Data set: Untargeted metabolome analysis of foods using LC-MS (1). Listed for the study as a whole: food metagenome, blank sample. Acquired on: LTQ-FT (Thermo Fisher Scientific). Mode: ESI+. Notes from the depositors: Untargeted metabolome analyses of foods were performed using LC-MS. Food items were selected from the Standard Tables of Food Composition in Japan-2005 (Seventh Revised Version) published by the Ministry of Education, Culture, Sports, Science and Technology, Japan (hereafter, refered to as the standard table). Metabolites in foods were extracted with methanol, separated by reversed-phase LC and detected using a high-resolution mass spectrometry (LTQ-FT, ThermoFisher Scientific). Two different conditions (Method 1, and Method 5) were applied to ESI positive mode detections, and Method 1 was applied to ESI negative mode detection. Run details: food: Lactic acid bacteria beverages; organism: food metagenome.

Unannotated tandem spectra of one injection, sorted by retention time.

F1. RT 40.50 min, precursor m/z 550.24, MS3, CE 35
350.3120 105
401.0686 50
419.2065 151
437.1643 101
504.2607 174
514.2068 63
522.3454 179
532.2886 999

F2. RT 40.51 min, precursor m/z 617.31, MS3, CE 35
292.2103 199
307.8780 147
404.1589 154
409.1982 184
419.4175 138
421.1871 418
437.1403 477
443.0421 229
471.3050 311
488.4325 405
572.3240 168
589.3969 758
599.3376 568
600.3837 999

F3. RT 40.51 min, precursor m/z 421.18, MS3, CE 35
240.1614 41
258.1396 45
275.1662 183
276.2266 46
292.1847 999
293.3108 49
320.2536 90
386.1939 82
392.8893 70
403.3615 162
404.1997 594
405.0832 54

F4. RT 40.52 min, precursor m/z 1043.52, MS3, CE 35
581.2646 76
668.4269 48
695.4104 44
809.4540 204
814.5411 105
815.3085 51
832.4154 999
861.5284 53
879.5613 46
896.5367 119
946.6136 45
1008.3604 70
1025.5699 113
1026.6162 238

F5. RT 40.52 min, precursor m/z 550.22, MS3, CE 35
330.1907 40
349.9916 78
419.1385 157
435.3480 56
437.3189 65
487.2219 61
504.1614 77
514.2277 160
522.3491 194
532.3174 999

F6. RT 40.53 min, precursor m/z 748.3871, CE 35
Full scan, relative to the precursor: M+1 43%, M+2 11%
292.1638 243
328.2272 822
329.2606 284
421.1486 713
422.2701 583
440.2588 109
457.2243 567
458.2855 343
617.3254 863
618.4162 999
714.3094 124
730.3772 320
731.4436 724
732.3536 152

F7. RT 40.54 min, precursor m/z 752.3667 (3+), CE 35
341.2462 81
884.7166 89
958.3023 999
959.1235 107
1006.5510 51
1007.2639 71
1975.0515 122
1988.7137 75

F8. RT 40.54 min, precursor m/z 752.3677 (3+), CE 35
341.2164 112
884.5793 52
885.2186 54
958.3170 999
959.1308 324
1006.5876 47
1007.3159 77
1993.7185 67
1996.5442 79

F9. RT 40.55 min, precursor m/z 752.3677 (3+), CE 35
341.2247 75
884.6913 70
958.2573 999
1006.5517 45
1931.1995 84
1942.9344 44
1965.0175 64
1967.0979 65
1970.2429 67
1984.2302 46
1986.1766 64
1990.5187 169
1994.9547 85

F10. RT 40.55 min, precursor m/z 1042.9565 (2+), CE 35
1926.3591 321
1939.0118 371
1954.1610 245
1955.0549 327
1967.3405 999
1978.0277 495
1979.3219 240
1981.3407 197
1983.3650 288
1986.7615 562
1987.9070 206
1992.6608 291
1993.7120 350
1996.7903 363

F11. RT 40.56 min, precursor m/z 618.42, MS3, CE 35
275.1140 232
277.2979 194
292.4930 194
293.3482 587
327.3176 190
409.4313 176
422.1801 372
438.0809 648
489.0980 549
490.4750 189
590.3248 328
600.0557 450
600.7319 340
601.4667 999

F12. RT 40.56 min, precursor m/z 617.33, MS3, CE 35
258.0717 389
360.0944 289
408.9573 488
419.2581 227
421.2021 644
436.9891 999
470.8242 323
475.1470 250
554.1194 183
572.4066 233
582.3123 189
589.4297 864
599.4907 950
600.4277 417

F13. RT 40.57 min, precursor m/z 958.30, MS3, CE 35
755.9902 112
844.7464 115
853.3172 932
876.3687 145
883.8092 236
884.6584 119
901.6061 153
902.6264 162
920.1583 122
935.2524 455
935.9504 277
940.3806 298
944.2429 999
949.0001 163

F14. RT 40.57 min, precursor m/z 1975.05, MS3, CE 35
1822.9841 47
1855.3577 174
1863.4609 75
1904.8228 94
1921.0764 380
1926.8540 91
1944.2908 58
1951.9377 56
1958.3425 999
1959.6306 138
1967.5691 303
1968.1990 54
1969.7280 119
1972.0662 131

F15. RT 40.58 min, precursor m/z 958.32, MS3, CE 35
616.9312 138
789.1715 332
844.6320 261
852.9124 620
853.6382 999
883.9177 225
894.0641 185
902.6915 293
935.6017 744
936.5405 235
940.6059 446
943.9199 399
944.5898 339
949.2026 367

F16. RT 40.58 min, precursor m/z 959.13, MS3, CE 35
789.3295 195
832.2049 198
853.4183 999
854.0765 336
884.2168 237
892.9954 291
927.8149 222
935.4932 247
936.1329 408
936.7893 262
940.8317 313
941.6620 235
944.6555 884
949.8710 789

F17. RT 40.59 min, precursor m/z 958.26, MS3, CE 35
788.9335 140
853.1439 999
883.3725 129
884.5214 117
901.7366 163
903.0557 138
909.8495 190
935.3188 292
936.4299 121
940.1508 134
940.9097 404
943.7715 309
944.6262 354
948.9920 176

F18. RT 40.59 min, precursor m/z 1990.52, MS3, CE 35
1923.4324 167
1925.8948 324
1929.6067 198
1936.6257 999
1939.1907 239
1942.1790 165
1952.0317 147
1953.0566 305
1960.0754 156
1964.6086 159
1975.1355 474
1980.0232 409
1981.4612 287
1983.3118 242

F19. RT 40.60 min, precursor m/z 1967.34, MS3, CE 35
1797.5396 158
1830.1177 200
1847.8757 286
1855.3184 188
1867.4727 306
1876.1738 192
1903.2944 190
1905.6331 999
1922.4038 258
1928.6306 225
1933.2454 756
1939.7102 709
1940.7104 311
1941.9170 536

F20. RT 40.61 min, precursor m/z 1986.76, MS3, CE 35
1836.2898 130
1896.8496 175
1909.1008 173
1919.0881 293
1934.6653 252
1938.0037 158
1961.6785 190
1964.1611 368
1966.9822 999
1977.7385 193
1978.8833 240
1979.8494 231
1981.6287 201
1985.1848 172

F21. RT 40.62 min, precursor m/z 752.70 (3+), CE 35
341.2588 79
884.7525 70
958.3956 999
1006.8669 93

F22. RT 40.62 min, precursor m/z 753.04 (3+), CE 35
341.2528 89
884.5200 40
885.2919 61
958.3454 999
959.0532 226
959.6668 41
1006.8708 92
1990.5446 47

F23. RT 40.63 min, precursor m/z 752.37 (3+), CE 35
341.3303 79
884.6782 84
958.2409 999
1006.5490 72
1993.7562 43
1996.4977 51

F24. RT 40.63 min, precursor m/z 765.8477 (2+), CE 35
415.3545 585
642.8110 530
654.8563 96
657.9264 370
666.9330 113
675.8774 591
684.9022 847
747.8410 269
900.4493 87
936.3679 155
954.4207 374
977.7603 98
1098.5271 389
1116.4502 999

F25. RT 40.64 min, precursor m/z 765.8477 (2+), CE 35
415.2645 473
573.9277 97
642.8232 291
643.5229 139
658.0765 427
676.0630 717
685.0817 999
748.0797 290
900.4600 108
936.4590 117
954.3643 216
1098.4880 345
1116.4412 648
1117.5264 234

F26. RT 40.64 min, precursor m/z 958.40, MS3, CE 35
844.2084 189
845.2195 256
853.1104 999
853.9263 421
884.8777 169
893.9896 170
901.6876 161
902.4738 268
927.3322 161
935.4543 514
936.1843 268
940.6837 309
944.3147 984
949.0544 294

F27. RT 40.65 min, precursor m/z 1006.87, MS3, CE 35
876.1178 437
880.7798 430
901.5890 835
902.2191 766
933.0675 559
942.6923 423
951.5562 691
958.3669 418
963.2349 476
969.4684 433
976.3259 621
992.4823 644
993.3186 449
998.1619 999

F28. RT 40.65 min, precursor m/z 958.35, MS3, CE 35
798.1701 172
844.5397 203
853.2111 999
875.5342 141
894.1404 271
901.6348 177
903.1194 177
909.7584 161
935.0048 156
935.7979 418
940.3306 413
941.0268 279
944.3657 919
949.2637 547

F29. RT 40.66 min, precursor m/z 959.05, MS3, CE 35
789.4006 236
853.5788 999
876.1285 250
884.9760 241
894.3439 194
902.1910 211
903.0989 280
935.7053 382
936.5110 300
940.7710 298
941.5480 467
944.6386 798
945.2707 278
949.7622 703

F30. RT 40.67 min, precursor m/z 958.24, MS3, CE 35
788.9804 207
844.1216 185
853.0845 999
884.5989 148
901.3585 138
902.4612 178
914.7782 135
935.3630 391
936.0118 161
940.4043 319
941.0762 126
944.0331 585
944.7129 177
949.4393 266

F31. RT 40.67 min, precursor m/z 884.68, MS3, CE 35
598.4748 235
716.5746 240
737.4858 295
779.6092 999
810.4639 246
828.6100 944
829.2854 241
846.6637 741
848.1108 234
852.3710 334
861.7539 914
870.5756 383
871.1897 220
875.6432 884

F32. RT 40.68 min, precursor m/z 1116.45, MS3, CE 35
500.9893 42
751.4623 42
834.3849 42
842.3640 107
852.5259 109
865.5742 62
870.4266 708
882.4733 107
900.4128 999
936.3047 40
1032.3920 49
1062.5320 117
1098.4886 849

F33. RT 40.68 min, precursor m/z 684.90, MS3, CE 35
204.9358 86
295.4665 91
415.3676 907
514.4727 138
564.9348 220
565.6385 187
573.9311 110
574.6631 257
586.3470 86
649.0569 82
653.3769 112
657.9161 340
667.0540 999

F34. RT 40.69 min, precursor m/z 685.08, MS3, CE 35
205.2422 163
318.1338 117
415.3265 999
416.3770 234
464.8719 109
547.3361 195
569.2499 108
574.0865 511
635.0350 117
639.8238 122
643.1944 710
657.8870 331
658.6815 306
667.1879 508

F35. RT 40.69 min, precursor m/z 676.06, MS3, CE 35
202.2215 63
415.3381 999
490.6310 150
506.0560 64
517.5400 142
531.7448 111
551.4029 174
564.7408 97
573.6821 201
630.2154 84
643.0257 223
643.8111 262
648.9605 269
658.0479 449

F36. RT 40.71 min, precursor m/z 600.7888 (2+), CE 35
205.0383 69
415.2726 235
492.8217 88
501.7622 59
510.8029 614
519.7930 999
520.7087 75
582.7634 56
624.4324 77
786.4421 300
816.3851 106
834.4170 180
978.4605 58
996.4976 267

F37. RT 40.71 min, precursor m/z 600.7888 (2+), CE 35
205.0143 65
415.2941 198
492.9795 67
510.9599 640
519.9543 999
583.0114 59
624.4069 76
786.3704 221
787.4719 49
816.4005 71
834.4241 140
835.5147 51
996.5244 205
997.5872 73

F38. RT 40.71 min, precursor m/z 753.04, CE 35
244.0177 69
341.2485 999
342.2165 197
488.3754 198
489.3336 51
621.9161 221
622.5682 214
639.4092 73
671.0458 170
672.0677 102
703.7420 67
704.3982 75

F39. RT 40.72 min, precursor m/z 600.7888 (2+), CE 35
205.0858 104
415.2910 268
492.9868 110
510.7885 633
511.4492 430
519.8127 999
520.4345 646
591.7693 112
786.3856 261
787.4493 113
834.5000 136
835.4722 102
996.5220 275
997.4746 150

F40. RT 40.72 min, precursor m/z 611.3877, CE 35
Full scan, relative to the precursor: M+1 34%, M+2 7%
175.1465 412
271.2397 999
296.1940 156
324.0633 889
370.2746 896
387.4181 96
408.9550 326
436.9309 152
488.9117 94
498.4815 100
567.3391 157
593.4612 741
594.5051 214
602.6111 135

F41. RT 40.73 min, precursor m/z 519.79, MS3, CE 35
187.9931 256
205.1124 340
211.1550 44
415.3377 999
477.9560 120
492.9246 188
496.8647 59
501.8550 628
510.8113 881

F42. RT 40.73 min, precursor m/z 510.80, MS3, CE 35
187.5480 42
188.2048 244
205.0428 603
374.1281 63
415.3212 999
462.1733 61
475.8809 48
477.9090 180
483.9695 146
487.8336 110
492.8008 355
501.8113 484

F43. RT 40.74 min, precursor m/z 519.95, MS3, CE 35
188.0683 226
205.0847 517
415.2376 831
416.2866 106
477.9173 67
492.9280 180
501.9657 399
510.8204 999
511.7318 47

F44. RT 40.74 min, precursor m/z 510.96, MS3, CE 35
187.9827 435
205.0648 715
211.0982 66
227.4075 50
415.2833 999
416.3284 179
429.8754 140
438.8141 54
477.9019 226
483.9365 112
488.5172 153
492.9608 779
494.2822 113
502.0605 335

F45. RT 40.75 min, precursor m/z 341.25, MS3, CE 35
129.9897 128
147.0385 133
195.0680 76
244.1198 999
324.2564 471

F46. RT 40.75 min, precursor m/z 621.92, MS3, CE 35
294.0275 173
301.5991 168
426.0207 230
516.6411 476
556.3985 377
557.8912 398
564.6541 257
565.4544 190
573.3172 352
573.9665 185
598.8383 379
607.9542 358
613.2292 296
614.0220 999

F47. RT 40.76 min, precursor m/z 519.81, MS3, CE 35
188.1302 271
205.0605 699
206.0071 55
318.2728 75
408.5818 64
415.2798 999
416.3640 67
477.9796 84
493.0141 349
497.2800 98
501.8513 650
502.5017 198
510.8597 846
511.6112 95

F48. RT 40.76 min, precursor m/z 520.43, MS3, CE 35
188.0612 98
205.0983 293
361.4152 44
415.2947 418
416.2806 91
493.0120 90
501.9924 325
510.9714 999

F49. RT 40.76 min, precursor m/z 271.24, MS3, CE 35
85.8226 371
128.1395 227
156.1523 999
158.0790 194

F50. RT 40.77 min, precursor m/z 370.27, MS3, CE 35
157.8116 999
228.9655 543
257.2751 855
335.3015 351

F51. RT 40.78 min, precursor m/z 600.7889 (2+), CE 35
205.0216 92
415.2810 185
492.7660 71
510.7296 701
519.7989 999
520.9116 56
582.9679 62
624.3682 85
768.3120 53
786.4605 277
816.4709 114
834.4562 218
978.4007 62
996.5284 266

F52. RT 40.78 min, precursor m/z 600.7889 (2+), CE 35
205.0324 85
415.2612 189
492.9025 60
510.9328 596
519.9289 999
582.8793 70
624.3456 84
786.3819 180
787.3690 65
816.4029 59
834.4627 136
978.4633 62
996.4454 219
997.6031 76

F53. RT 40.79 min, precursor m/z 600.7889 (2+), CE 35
204.9669 78
415.2274 147
492.8890 82
510.7371 289
511.4780 338
520.0295 999
520.9445 94
583.0529 58
592.0045 85
786.3530 167
787.4542 86
834.4822 91
996.4201 210
997.4642 135

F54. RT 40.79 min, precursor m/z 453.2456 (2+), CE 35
244.0638 261
322.2737 312
370.8752 905
435.3906 537
436.4015 230
444.7018 802
445.4392 181
471.2126 237
548.4708 168
584.2709 205
662.4863 999
663.6085 171
740.4836 644
741.5948 246

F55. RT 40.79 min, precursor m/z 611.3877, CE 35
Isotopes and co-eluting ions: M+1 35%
175.1433 154
213.1215 273
271.0869 999
296.1606 213
324.1294 474
325.2293 161
387.1571 220
409.0878 504
532.3402 233
575.5560 158
576.2343 234
593.3725 697
594.3018 199
602.5942 192

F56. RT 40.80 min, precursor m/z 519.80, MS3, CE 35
188.1854 177
204.9805 403
415.2339 712
492.8682 265
496.9319 59
501.8436 406
510.7656 999
511.5192 64

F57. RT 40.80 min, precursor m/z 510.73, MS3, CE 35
169.9091 64
188.0708 111
204.9960 481
374.1862 57
415.3815 999
429.2609 62
439.1595 84
468.8087 67
474.8680 93
478.0142 103
487.8632 84
492.8074 424
501.7390 255
502.4029 130

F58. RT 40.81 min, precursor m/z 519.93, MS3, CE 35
205.1104 550
211.0253 116
415.3146 942
416.2903 116
417.8486 83
477.8195 92
478.5046 87
492.7856 350
493.4402 140
497.0919 84
501.7289 647
502.4464 338
510.7761 999
511.4003 246

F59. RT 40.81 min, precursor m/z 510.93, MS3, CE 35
187.9671 158
189.1745 66
204.8596 411
415.2762 999
416.3115 56
475.3305 160
477.8816 271
483.8760 92
492.9543 577
493.8062 97
496.7791 124
501.7675 483
502.4948 101
503.1093 52

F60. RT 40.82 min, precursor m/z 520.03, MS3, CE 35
188.1293 169
205.0957 650
206.2051 62
415.3208 999
416.3410 339
477.7975 65
478.4379 49
492.8598 339
496.8968 54
501.7625 583
502.4060 251
510.7901 954
511.4022 314
512.1022 60
